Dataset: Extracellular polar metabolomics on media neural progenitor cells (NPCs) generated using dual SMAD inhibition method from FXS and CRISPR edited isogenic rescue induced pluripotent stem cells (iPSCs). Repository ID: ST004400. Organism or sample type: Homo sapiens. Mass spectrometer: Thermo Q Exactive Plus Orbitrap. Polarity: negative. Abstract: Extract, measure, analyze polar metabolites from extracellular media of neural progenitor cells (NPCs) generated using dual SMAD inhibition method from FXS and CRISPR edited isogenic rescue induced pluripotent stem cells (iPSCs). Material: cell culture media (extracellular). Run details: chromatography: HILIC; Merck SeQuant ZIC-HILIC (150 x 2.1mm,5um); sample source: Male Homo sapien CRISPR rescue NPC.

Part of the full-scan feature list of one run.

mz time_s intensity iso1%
293.891 826 2.3e5 -
370.869 826 2.2e5 -
115.014 826 1.1e5 -
164.071 826 8.5e4 -
154.050 826 7.0e4 -
141.029 826 6.7e4 -
75.993 826 6.0e4 -
286.912 827 2.4e5 -
95.012 827 1.3e5 -
163.049 827 7.2e4 -
180.066 827 6.3e4 -
288.909 829 1.0e5 -
212.937 830 7.5e4 -
219.088 830 6.2e4 -
133.051 832 7.0e5 -
173.046 832 3.5e5 -
116.024 832 2.8e5 -
196.062 832 1.8e5 -
147.030 832 1.7e5 -
140.045 832 1.4e5 -
212.094 832 1.3e5 -
185.046 832 1.2e5 -
199.073 832 1.2e5 -
191.093 832 1.1e5 -
137.046 832 1.1e5 -
170.046 832 9.9e4 -
115.029 832 9.5e4 -
144.019 832 8.5e4 -
207.088 832 8.5e4 -
165.040 832 8.4e4 -
212.057 832 8.0e4 -
149.054 832 7.6e4 -
215.093 832 7.2e4 -
201.089 832 6.8e4 -
218.068 832 6.7e4 -
122.071 832 6.5e4 -
158.054 832 6.5e4 -
135.030 833 2.1e5 -
94.003 833 2.0e5 -
146.054 833 1.3e5 -
76.003 833 1.2e5 -
180.077 833 9.6e4 -
94.040 833 9.6e4 -
79.029 833 9.4e4 -
97.003 833 9.2e4 -
104.024 833 8.8e4 -
188.093 833 8.2e4 -
123.030 833 7.9e4 -
126.030 833 7.9e4 -
167.057 833 7.8e4 -
117.045 833 7.7e4 -
182.056 833 6.5e4 -
153.066 833 6.1e4 -
115.050 834 7.1e4 -
180.957 834 6.9e4 -
140.965 834 5.9e4 -
180.066 834 5.9e4 -
172.965 837 9.2e4 -
312.172 837 8.3e4 -
76.990 839 9.1e4 -
111.044 839 7.3e4 -
97.003 839 6.9e4 -
168.066 839 6.7e4 -
93.000 839 6.4e4 -
212.057 839 6.4e4 -
157.013 839 6.2e4 -
133.051 840 5.3e5 -
118.021 840 7.9e4 -
115.014 840 6.6e4 -
189.041 840 5.9e4 -
207.088 840 5.8e4 -
312.899 842 1.1e5 -
131.044 842 7.7e4 -
133.050 843 4.6e5 -
172.950 843 9.8e4 -
152.071 843 6.5e4 -
132.983 843 6.2e4 -
94.976 845 1.5e5 -
134.041 845 6.4e4 -
134.972 845 6.2e4 -
172.950 846 9.2e4 -
134.017 846 9.1e4 -
152.970 846 7.5e4 -
191.019 847 5.9e4 -
135.970 849 6.0e4 -
133.050 850 5.5e5 -
74.992 850 3.9e5 -
135.030 850 2.0e5 -
265.148 850 1.5e5 -
104.024 850 7.5e4 -
189.041 850 6.8e4 -
192.077 850 6.7e4 -
84.019 850 6.5e4 -
115.014 850 6.3e4 -
220.084 850 6.2e4 -
210.931 852 2.2e5 -
172.964 852 7.3e4 -
172.949 853 9.5e4 -
172.951 855 8.2e4 -
91.039 855 7.5e4 -
339.200 856 1.6e5 -
123.030 856 6.8e4 -
311.169 859 4.2e5 -
172.965 859 8.5e4 -
133.051 860 5.6e5 10
102.027 860 7.8e4 -
106.980 860 7.0e4 -
115.014 860 6.0e4 -
135.030 862 1.7e5 -
135.011 863 7.5e4 -
156.066 863 6.0e4 -
133.051 866 4.3e5 -
184.937 869 6.2e4 -
208.934 871 5.1e5 -
94.982 871 1.6e5 -
76.003 871 9.3e4 -
168.041 871 6.5e4 -
499.150 872 6.7e4 -
137.046 874 8.1e4 -
182.046 874 7.8e4 -
148.961 874 6.9e4 -
153.066 874 6.5e4 -
120.019 875 2.9e5 -
94.003 875 2.6e5 -
147.030 875 2.2e5 -
225.089 875 1.9e5 -
204.088 875 1.5e5 -
203.093 875 1.4e5 -
98.035 875 1.3e5 -
211.073 875 1.3e5 -
217.073 875 1.2e5 -
169.051 875 1.2e5 -
172.051 875 1.2e5 -
158.071 875 1.2e5 -
176.082 875 1.1e5 -
155.035 875 1.0e5 -
84.019 875 1.0e5 -
185.046 875 1.0e5 -
218.068 875 9.7e4 -
104.024 875 9.3e4 -
141.029 875 9.0e4 -
215.093 875 8.5e4 -
189.041 875 8.5e4 -
117.045 875 8.4e4 -
118.004 875 8.4e4 -
136.014 875 8.3e4 -
94.040 875 8.3e4 -
149.054 875 8.0e4 -
219.088 875 7.9e4 -
108.032 875 7.8e4 -
192.077 875 7.6e4 -
137.071 875 7.4e4 -
115.029 875 6.7e4 -
187.073 875 6.6e4 -
167.045 875 6.5e4 -
164.057 875 6.5e4 -
163.050 875 6.3e4 -
122.060 875 5.9e4 -
125.043 875 5.8e4 -
184.937 878 5.9e4 -
179.034 879 6.3e4 -
152.001 881 7.3e4 -
133.051 882 5.5e5 10
134.071 882 1.6e5 -
76.003 882 1.1e5 -
79.029 882 8.3e4 -
218.068 882 8.2e4 -
178.072 882 7.7e4 -
97.003 882 7.5e4 -
188.093 882 7.2e4 -
207.088 882 6.4e4 -
622.825 882 7.1e4 -
217.073 884 1.1e5 -
122.071 884 6.9e4 -
220.083 884 5.9e4 -
74.992 885 4.0e5 -
134.041 885 7.2e4 -
163.049 888 6.8e4 -
133.051 889 7.1e5 -
89.013 889 1.8e5 -
205.073 889 1.6e5 -
169.051 889 1.3e5 -
94.976 889 1.3e5 -
177.041 889 1.1e5 -
185.046 889 1.1e5 -
190.061 889 1.1e5 -
117.045 889 7.9e4 -
150.041 889 7.3e4 -
162.041 889 6.9e4 -
93.045 889 6.7e4 -
187.073 889 6.5e4 -
157.013 889 6.3e4 -
181.050 889 6.3e4 -
94.003 891 2.3e5 -
123.030 891 1.2e5 -
98.035 891 1.1e5 -
79.029 891 1.1e5 -
97.003 891 1.0e5 -
104.024 891 1.0e5 -
176.082 891 9.3e4 -
167.057 891 8.9e4 -
115.050 891 6.4e4 -
170.081 891 6.2e4 -
144.029 892 5.9e4 -
152.001 894 9.2e4 -
133.051 897 4.9e5 -
207.051 897 6.5e4 -
297.153 898 1.7e5 -
217.073 898 8.9e4 -
84.019 898 8.1e4 -
118.004 898 7.8e4 -
153.055 898 6.7e4 -
115.029 898 6.6e4 -
219.088 898 6.5e4 -
137.071 898 6.3e4 -
149.054 898 6.2e4 -
122.060 898 5.9e4 -
133.050 900 5.3e5 -
155.035 900 7.0e4 -
185.111 900 7.0e4 -
144.019 900 6.7e4 -
188.093 900 6.2e4 -
215.057 900 5.8e4 -
76.990 904 7.4e4 -
215.093 905 6.2e4 -
220.083 905 6.2e4 -
133.051 907 5.2e5 -
118.050 907 6.2e4 -
182.046 907 6.2e4 -
139.003 907 6.1e4 -
108.032 908 6.7e4 -
167.045 908 6.2e4 -
164.071 911 7.9e4 -
179.034 911 5.9e4 -
133.050 913 6.2e5 8
94.976 913 1.1e5 -
104.024 913 1.0e5 -
115.014 913 7.7e4 -
192.077 913 7.4e4 -
168.040 913 7.0e4 -
115.050 913 6.5e4 -
182.056 913 6.2e4 -
191.019 914 6.6e4 -
123.901 915 1.3e5 -
107.933 915 6.2e4 -
544.847 917 2.0e5 -
105.935 917 1.3e5 -
152.970 917 6.8e4 -
152.001 918 1.2e5 -
170.081 920 6.1e4 -
98.035 921 9.5e4 -
126.030 921 6.2e4 -
133.051 923 5.4e5 -
79.029 923 9.2e4 -
97.003 923 8.2e4 -
188.093 923 7.3e4 -
136.014 923 6.5e4 -
215.057 923 6.2e4 -
95.060 923 5.9e4 -
563.858 926 2.6e5 -
325.185 927 3.9e5 -
137.939 927 3.5e5 -
163.050 927 5.9e4 -
131.044 927 5.8e4 -
641.835 927 6.9e4 -
485.134 927 6.7e4 -
133.050 928 6.8e5 -
135.019 928 1.7e5 -
199.062 928 1.5e5 -
199.073 928 1.3e5 -
142.040 928 1.3e5 -
172.051 928 1.1e5 -
213.078 928 1.0e5 -
212.057 928 1.0e5 -
114.935 928 9.6e4 -
155.035 928 9.2e4 -
189.041 928 8.7e4 -
248.080 928 8.7e4 -
153.066 928 8.3e4 -
109.941 928 8.0e4 -
220.084 928 7.5e4 -
167.057 928 7.4e4 -
219.088 928 7.4e4 -
174.041 928 7.3e4 -
201.088 928 6.9e4 -
206.068 928 6.9e4 -
152.970 928 6.5e4 -
157.013 928 6.4e4 -
182.046 928 6.1e4 -
108.032 928 5.9e4 -
141.029 930 8.7e4 -
106.980 930 6.2e4 -
115.050 930 6.0e4 -
137.071 930 5.9e4 -
181.050 930 5.8e4 -
545.847 930 6.8e4 -
94.976 931 1.0e5 -
75.993 933 6.7e4 -
118.050 933 6.7e4 -
107.933 933 6.2e4 -
640.836 936 1.8e5 -
254.884 939 6.7e4 -
102.027 942 5.9e4 -
179.034 942 5.8e4 -
133.051 944 5.6e5 -
213.078 944 9.3e4 -
199.073 944 9.2e4 -
219.088 944 8.2e4 -
188.093 944 7.8e4 -
93.045 944 6.8e4 -
182.046 944 6.6e4 -
141.029 944 6.3e4 -
168.041 944 6.2e4 -
91.039 946 6.9e4 -
122.060 947 7.1e4 -
218.068 947 6.8e4 -
116.906 949 6.5e4 -
191.019 949 6.3e4 -
564.855 950 2.0e5 -
157.013 950 5.8e4 -
169.051 952 9.0e4 -
157.030 952 7.0e4 -
133.051 953 5.1e5 -
79.029 953 1.1e5 -
211.073 953 1.0e5 -
104.024 953 9.9e4 -
172.051 953 9.9e4 -
126.030 953 9.0e4 -
94.040 953 8.3e4 -
118.004 953 7.5e4 -
134.041 953 7.5e4 -
176.082 953 7.4e4 -
189.041 953 6.7e4 -
212.057 953 6.4e4 -
168.041 953 6.4e4 -
182.056 953 6.3e4 -
94.976 955 1.3e5 -
108.032 955 6.5e4 -
118.021 957 7.5e4 -
135.011 957 6.2e4 -
274.891 958 1.1e5 -
167.045 960 6.7e4 -
133.051 965 5.8e5 -
194.915 965 7.1e4 -
215.093 965 6.7e4 -
158.054 965 6.4e4 -
144.019 965 6.1e4 -
94.976 966 1.1e5 -
219.088 966 8.1e4 -
199.073 966 8.0e4 -
167.057 966 6.7e4 -
115.029 966 5.9e4 -
177.902 968 6.9e4 -
163.049 968 6.1e4 -
191.019 969 6.5e4 -
133.051 972 5.3e5 -
188.093 972 5.8e4 -
152.071 975 7.9e4 -
177.902 976 6.6e4 -
122.060 976 6.1e4 -
134.052 976 6.1e4 -
133.051 979 5.7e5 -
194.896 979 9.0e4 -
164.071 979 6.7e4 -
125.043 979 6.3e4 -
123.038 979 6.2e4 -
197.082 979 5.9e4 -
134.041 981 6.8e4 -
